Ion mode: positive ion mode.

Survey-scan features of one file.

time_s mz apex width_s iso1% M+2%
532 664.462 3.2e3 12 - -
532 166.106 4.9e3 9 - -
532 441.297 4.6e3 6 30 -
532 419.313 3.4e3 7 30 -
533 220.023 5.2e3 12 - -
534 236.070 3.1e3 3 - -
535 520.509 2.2e4 6 35 7
535 560.502 8.7e3 6 35 8
535 166.103 4.9e3 8 - -
537 217.104 5.7e3 7 - -
537 236.073 3.2e3 6 - -
540 209.203 1.8e4 2 - -
540 284.297 1.6e4 2 - -
540 478.334 1.2e4 2 - -
540 393.210 8.5e3 2 - -
540 310.312 7.8e3 1 - -
540 280.098 6.6e3 1 - -
540 316.932 6.0e3 1 - -
540 132.053 4.1e3 2 - -
540 133.065 3.3e3 3 - -
540 179.064 3.1e3 1 - -
540 225.198 2.5e3 2 - -
541 190.958 2.5e3 103 - -
541 147.931 1.5e4 68 - -
541 149.931 1.3e4 69 3 -
542 248.055 3.7e3 2 17 -
543 220.026 5.8e3 9 - -
543 354.288 2.7e3 2 - -
545 229.139 5.5e3 13 - -
549 279.096 7.1e3 5 - -
552 220.026 5.2e3 7 - -
554 236.073 3.5e3 14 - -
556 188.957 2.9e3 64 - -
557 270.275 2.9e3 3 - -
558 366.374 4.2e3 4 27 -
562 236.073 3.6e3 6 18 -
563 807.570 2.5e3 10 - -
568 429.371 8.3e3 3 32 6
568 236.070 3.7e3 3 - -
568 430.372 2.5e3 3 19 -
